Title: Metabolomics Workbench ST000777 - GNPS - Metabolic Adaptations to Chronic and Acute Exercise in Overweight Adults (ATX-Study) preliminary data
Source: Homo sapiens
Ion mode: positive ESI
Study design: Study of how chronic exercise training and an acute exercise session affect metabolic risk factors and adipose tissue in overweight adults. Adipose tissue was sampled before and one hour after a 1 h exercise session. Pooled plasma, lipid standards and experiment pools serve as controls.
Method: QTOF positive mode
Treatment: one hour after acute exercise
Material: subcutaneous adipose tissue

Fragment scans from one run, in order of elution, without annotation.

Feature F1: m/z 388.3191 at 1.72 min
```text
59.062 24
59.071 3
60.084 2
111.049 4
129.054 17
133.087 10
328.080 8
371.314 16
388.315 100
```

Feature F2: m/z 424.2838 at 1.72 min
```text
71.088 4
133.089 9
155.010 27
253.248 5
407.256 100
407.321 4
407.334 27
```

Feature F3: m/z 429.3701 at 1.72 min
```text
88.109 14
100.116 68
102.127 46
271.150 50
272.155 100
```

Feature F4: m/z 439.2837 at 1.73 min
```text
212.894 9
214.951 26
318.976 11
319.199 18
327.287 65
378.909 35
421.272 12
439.281 100
```

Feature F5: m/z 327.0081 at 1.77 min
```text
80.975 4
98.985 83
146.925 2
152.062 10
174.993 62
250.999 25
251.011 14
310.224 4
327.007 100
```

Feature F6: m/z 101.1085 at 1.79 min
```text
56.063 15
56.069 5
59.063 55
84.092 36
101.109 100
```

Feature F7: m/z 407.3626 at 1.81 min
```text
88.115 2
123.113 5
127.087 3
214.950 5
286.923 4
324.188 5
325.210 19
334.271 4
334.285 8
389.239 3
407.362 100
```

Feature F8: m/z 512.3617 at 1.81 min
```text
71.085 1
86.095 1
104.108 1
125.002 1
133.085 1
177.110 1
184.071 16
185.076 7
185.086 2
186.077 10
327.195 7
494.362 3
495.409 2
512.360 100
```

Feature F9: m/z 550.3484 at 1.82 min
```text
88.111 1
184.073 28
550.347 100
```

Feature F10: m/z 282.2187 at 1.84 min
```text
73.031 10
87.044 19
131.069 3
219.125 62
265.119 18
282.220 100
```

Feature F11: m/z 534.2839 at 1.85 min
```text
119.049 2
119.087 31
263.131 7
475.271 12
517.251 100
```

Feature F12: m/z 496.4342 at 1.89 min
```text
86.102 6
88.119 23
104.103 4
125.001 7
184.073 62
283.174 28
375.941 12
478.325 38
479.406 9
496.429 100
```

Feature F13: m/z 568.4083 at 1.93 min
```text
104.108 2
184.073 13
492.345 7
510.355 100
568.409 14
```

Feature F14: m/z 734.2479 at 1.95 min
```text
498.138 2
529.329 5
529.829 9
532.339 2
557.162 4
616.178 100
630.340 2
638.169 3
674.227 21
734.251 12
```

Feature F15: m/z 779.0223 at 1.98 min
```text
104.111 3
457.290 20
473.263 15
516.357 35
516.377 30
517.373 4
532.336 100
533.326 6
533.348 19
779.032 60
```

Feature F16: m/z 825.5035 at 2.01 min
```text
104.109 15
473.272 19
510.352 36
510.367 13
532.337 100
533.323 19
548.305 6
721.332 7
765.235 9
765.309 5
794.375 5
794.987 21
795.501 70
825.514 85
```

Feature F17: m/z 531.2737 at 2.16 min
```text
119.083 25
133.062 8
135.079 1
263.118 3
307.115 1
397.199 6
411.188 6
446.206 2
471.206 5
471.295 2
472.289 8
473.253 3
473.263 2
531.275 100
```

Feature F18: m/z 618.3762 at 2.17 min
```text
88.113 18
426.157 7
474.271 17
498.136 12
528.153 8
533.339 37
557.425 15
557.457 17
558.166 24
558.443 50
558.481 18
559.166 61
616.216 9
618.381 100
```

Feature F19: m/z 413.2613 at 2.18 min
```text
295.187 34
295.207 44
301.143 23
353.152 100
353.237 38
```

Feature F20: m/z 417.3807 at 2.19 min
```text
59.066 2
279.208 2
295.197 15
296.199 35
297.198 71
299.197 5
356.213 2
357.140 2
357.219 11
357.246 9
375.193 2
399.303 4
399.334 3
417.379 100
```

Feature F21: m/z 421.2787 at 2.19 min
```text
301.208 33
313.995 5
321.144 13
326.034 22
361.224 100
404.157 11
```

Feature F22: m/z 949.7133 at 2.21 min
```text
633.427 24
829.641 100
847.653 7
867.614 2
889.582 2
889.677 38
```

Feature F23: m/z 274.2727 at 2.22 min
```text
133.098 19
173.129 64
201.037 92
239.164 100
```

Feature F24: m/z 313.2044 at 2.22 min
```text
91.055 39
121.031 23
149.024 52
205.087 32
239.077 2
295.193 100
```

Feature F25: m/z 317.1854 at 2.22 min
```text
196.918 100
196.972 33
255.230 25
256.966 63
299.195 41
```

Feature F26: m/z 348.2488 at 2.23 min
```text
98.987 17
113.060 5
119.086 4
176.989 9
185.140 1
228.970 5
254.991 5
269.958 3
331.002 40
331.249 10
348.251 100
```

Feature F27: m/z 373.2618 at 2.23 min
```text
295.198 100
328.217 16
355.221 8
356.115 15
356.194 4
```

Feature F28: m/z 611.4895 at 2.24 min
```text
294.261 4
295.195 100
355.215 6
431.129 6
551.109 3
551.430 76
```

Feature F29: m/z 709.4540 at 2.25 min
```text
453.180 16
649.315 2
649.397 100
667.417 3
709.446 11
```

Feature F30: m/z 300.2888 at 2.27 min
```text
62.063 15
88.111 8
89.062 10
130.940 9
133.085 8
256.260 6
282.284 12
283.172 100
283.265 15
```

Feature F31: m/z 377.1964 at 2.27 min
```text
98.975 2
196.915 8
256.964 100
304.889 14
317.016 9
317.185 4
```

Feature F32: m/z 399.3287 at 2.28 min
```text
59.060 3
199.069 47
255.124 11
256.963 61
279.220 69
295.204 23
299.163 100
338.962 60
338.977 75
339.235 18
339.250 12
339.267 24
381.304 13
```

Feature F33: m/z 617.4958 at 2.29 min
```text
453.222 100
467.088 35
473.275 9
497.221 18
499.157 95
532.318 28
532.349 19
558.156 43
558.180 96
617.502 30
```

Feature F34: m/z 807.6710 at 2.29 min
```text
295.194 25
413.270 14
551.431 21
747.382 100
```

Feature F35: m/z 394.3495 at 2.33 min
```text
88.109 14
100.111 34
153.094 9
195.125 53
229.925 17
229.936 6
334.161 62
377.260 100
377.281 22
```

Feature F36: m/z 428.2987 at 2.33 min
```text
73.035 8
88.113 21
89.058 3
100.109 26
102.126 26
121.063 7
165.094 13
271.157 71
327.075 12
383.272 19
411.175 20
428.294 100
```

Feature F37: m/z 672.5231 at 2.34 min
```text
88.117 2
177.112 1
285.274 1
655.484 1
655.505 14
672.527 100
```

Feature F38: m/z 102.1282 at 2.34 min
```text
58.067 1
60.047 36
60.084 20
102.129 100
```

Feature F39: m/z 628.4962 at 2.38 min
```text
133.084 1
133.092 1
177.111 1
285.279 2
327.201 1
329.305 2
508.185 3
546.380 10
611.455 12
611.497 3
628.495 100
```

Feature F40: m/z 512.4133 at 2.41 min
```text
89.062 2
104.108 3
128.951 2
133.089 10
177.114 2
186.081 5
321.214 5
327.192 22
327.219 8
512.411 100
```

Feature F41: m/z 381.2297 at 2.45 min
```text
260.950 12
260.973 6
321.208 100
```

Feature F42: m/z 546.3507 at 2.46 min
```text
86.093 3
104.106 7
146.984 1
229.079 4
486.219 3
487.275 43
546.350 100
```

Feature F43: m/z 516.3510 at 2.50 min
```text
147.082 2
277.229 1
359.204 17
410.196 3
456.159 20
471.311 5
471.348 11
516.352 100
```

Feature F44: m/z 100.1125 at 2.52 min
```text
53.041 4
53.050 2
55.057 100
83.088 50
100.114 78
```

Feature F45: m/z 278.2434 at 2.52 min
```text
98.979 19
104.990 11
153.058 7
158.010 100
218.030 28
218.071 6
236.100 6
278.241 29
```

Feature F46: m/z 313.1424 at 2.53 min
```text
91.056 99
132.885 10
149.020 36
149.035 6
205.079 14
205.091 13
252.916 5
254.936 14
313.141 100
```

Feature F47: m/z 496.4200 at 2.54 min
```text
57.072 1
71.091 2
133.085 4
177.116 3
194.122 2
271.981 2
283.175 1
479.391 27
479.418 6
496.418 100
```

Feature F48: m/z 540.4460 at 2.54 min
```text
88.110 2
89.058 1
133.084 4
177.113 2
327.197 2
436.185 2
480.175 6
480.206 5
480.248 8
523.419 24
523.451 1
540.445 100
```

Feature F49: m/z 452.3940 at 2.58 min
```text
89.062 3
133.084 7
177.114 4
239.147 27
271.952 4
285.282 5
341.015 3
392.182 6
392.204 2
392.223 2
417.301 3
435.366 94
452.395 100
```

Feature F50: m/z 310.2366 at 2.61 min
```text
88.111 23
127.083 7
181.091 17
293.170 100
293.196 74
```

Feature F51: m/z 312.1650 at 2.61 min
```text
133.089 25
183.103 28
239.151 34
267.150 20
295.199 4
312.169 100
```

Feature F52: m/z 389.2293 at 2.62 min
```text
59.063 2
263.021 4
284.988 5
328.874 19
389.235 100
```

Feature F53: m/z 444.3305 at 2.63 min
```text
121.067 18
165.088 3
175.921 6
315.184 58
427.309 46
444.327 100
```

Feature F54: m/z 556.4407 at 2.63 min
```text
89.061 3
133.090 2
177.108 9
371.225 32
496.291 9
556.438 100
```

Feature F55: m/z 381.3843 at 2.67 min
```text
83.088 21
100.114 100
102.130 22
154.935 20
172.944 75
172.982 17
195.125 13
214.991 15
216.984 15
260.950 36
260.963 86
280.095 21
321.216 62
381.386 74
```

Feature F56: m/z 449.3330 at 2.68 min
```text
59.063 28
88.112 2
222.943 8
280.997 5
282.939 4
323.021 4
345.025 4
386.995 2
389.043 23
389.285 8
405.023 13
449.340 100
```

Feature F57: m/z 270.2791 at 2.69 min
```text
228.128 10
270.279 100
```

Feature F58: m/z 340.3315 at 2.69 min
```text
59.064 100
73.030 10
102.123 29
211.097 92
```

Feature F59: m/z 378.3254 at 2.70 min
```text
79.054 4
100.114 7
105.073 8
123.122 7
182.099 54
256.965 100
257.966 69
279.100 33
318.025 8
348.167 17
363.190 45
378.324 78
```

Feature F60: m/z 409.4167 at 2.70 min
```text
57.074 4
149.025 18
150.026 28
261.045 14
349.061 21
356.212 16
392.336 58
409.416 100
```

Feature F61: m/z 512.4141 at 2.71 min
```text
89.065 4
133.086 5
177.109 3
327.200 21
327.219 5
392.178 3
417.338 2
425.244 5
452.240 4
495.374 3
495.393 6
512.421 100
```

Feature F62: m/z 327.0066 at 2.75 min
```text
80.976 3
98.986 94
174.991 90
175.000 16
233.041 22
251.001 100
267.003 6
```

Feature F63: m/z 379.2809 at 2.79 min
```text
154.933 10
182.095 10
183.098 10
196.943 12
214.952 100
256.967 17
256.997 23
258.942 8
258.959 23
258.978 7
280.097 13
318.966 8
319.230 6
379.282 68
```

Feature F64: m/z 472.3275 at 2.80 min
```text
121.059 6
147.084 3
165.087 2
313.050 3
315.178 24
423.118 1
427.298 23
472.328 100
```

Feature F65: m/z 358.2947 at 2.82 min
```text
87.048 12
102.129 4
229.034 4
235.952 2
247.053 11
275.938 2
298.279 10
341.093 96
341.118 5
341.212 10
358.296 100
```

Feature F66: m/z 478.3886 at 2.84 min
```text
88.114 100
418.118 7
```

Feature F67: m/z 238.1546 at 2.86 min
```text
84.082 18
88.112 21
160.038 9
196.109 5
238.155 100
```

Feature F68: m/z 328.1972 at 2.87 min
```text
73.030 33
89.062 4
98.989 13
100.116 8
133.084 46
174.984 7
175.000 3
177.111 24
234.041 12
251.996 4
265.169 8
283.173 100
311.163 93
311.178 17
```

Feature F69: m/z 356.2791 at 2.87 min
```text
57.074 6
73.030 16
88.118 8
89.061 11
93.075 8
121.062 20
133.085 10
165.089 16
227.128 100
253.132 7
283.176 49
295.899 4
311.173 25
339.252 13
```

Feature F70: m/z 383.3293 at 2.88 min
```text
88.114 3
130.933 10
172.981 2
174.920 2
185.130 3
256.963 3
262.926 4
271.145 6
278.973 3
322.986 19
323.009 4
323.213 5
338.997 5
383.326 100
```

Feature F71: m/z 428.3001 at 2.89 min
```text
88.112 12
100.113 8
102.130 19
121.066 8
247.894 5
271.156 22
277.212 2
289.891 3
299.147 5
356.864 8
383.265 4
383.284 3
411.275 2
428.303 100
```

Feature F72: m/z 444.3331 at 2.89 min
```text
59.063 4
102.130 4
165.091 6
175.919 7
185.119 4
277.225 4
315.173 11
315.187 20
340.003 4
371.230 5
384.028 10
427.311 43
427.370 22
444.340 100
```

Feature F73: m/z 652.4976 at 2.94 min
```text
89.063 3
123.084 1
309.280 52
326.307 10
492.279 3
582.306 3
592.215 6
592.282 2
635.466 22
652.493 100
```

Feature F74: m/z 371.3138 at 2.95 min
```text
59.063 10
59.070 2
73.051 5
88.076 3
88.121 20
311.087 11
326.306 100
355.066 78
371.314 74
```

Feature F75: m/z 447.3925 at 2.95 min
```text
123.118 4
308.257 4
327.222 3
374.299 24
447.391 100
```

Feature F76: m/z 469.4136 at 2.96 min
```text
88.117 33
283.171 29
284.180 100
409.219 21
```

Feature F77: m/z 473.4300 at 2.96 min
```text
88.113 80
89.061 4
165.094 9
210.123 3
315.174 2
316.191 17
413.256 6
413.275 4
427.305 4
473.434 100
```

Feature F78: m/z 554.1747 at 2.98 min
```text
147.066 4
207.033 19
223.066 36
267.000 23
281.051 28
297.081 9
355.071 80
371.101 100
371.134 4
391.334 8
519.132 7
537.140 4
537.439 16
554.175 31
```

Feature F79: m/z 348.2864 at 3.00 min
```text
80.975 2
98.984 26
113.061 7
174.990 9
176.989 23
253.000 23
254.992 7
331.002 58
331.203 3
348.288 100
```

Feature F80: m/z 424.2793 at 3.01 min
```text
177.111 10
239.143 100
266.151 78
407.335 15
424.286 76
```

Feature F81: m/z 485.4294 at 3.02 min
```text
55.057 4
100.112 36
307.251 1
323.228 15
324.212 3
324.235 20
425.198 3
425.222 3
425.303 3
449.287 7
485.432 100
```

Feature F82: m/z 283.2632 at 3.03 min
```text
58.981 12
69.075 5
102.968 27
114.960 29
162.991 7
163.002 15
163.025 32
171.028 25
223.062 29
227.087 12
247.244 6
265.251 22
283.259 100
```

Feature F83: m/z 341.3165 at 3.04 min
```text
59.060 3
59.064 15
73.036 4
152.059 8
167.083 8
211.100 14
212.100 21
215.027 3
228.091 19
229.032 40
253.252 3
323.222 100
323.255 22
341.315 4
```

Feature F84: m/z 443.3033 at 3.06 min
```text
309.209 29
323.224 100
324.234 2
341.236 4
383.248 20
383.274 5
```

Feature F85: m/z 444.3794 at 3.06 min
```text
59.063 12
100.113 6
133.089 7
309.217 3
310.212 10
315.178 15
323.226 17
324.228 55
384.242 18
384.253 6
384.297 4
427.305 24
427.389 3
444.381 100
```

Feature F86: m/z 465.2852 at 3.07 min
```text
405.225 100
405.253 23
465.280 12
```

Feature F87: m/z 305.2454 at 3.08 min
```text
305.119 52
305.159 87
305.188 4
305.247 100
305.277 4
```

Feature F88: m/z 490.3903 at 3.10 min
```text
55.061 1
83.088 4
100.114 32
111.048 2
149.024 4
432.360 8
455.332 13
473.335 15
490.389 100
```

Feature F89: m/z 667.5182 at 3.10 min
```text
309.210 24
323.226 25
323.263 1
365.230 1
383.251 4
607.497 22
667.520 100
```

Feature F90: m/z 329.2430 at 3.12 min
```text
80.974 12
98.984 65
174.992 27
176.985 10
176.996 4
250.999 9
252.995 22
284.176 4
312.167 12
312.299 4
329.245 100
```

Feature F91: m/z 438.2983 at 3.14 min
```text
113.002 6
169.024 40
421.272 100
438.293 2
```
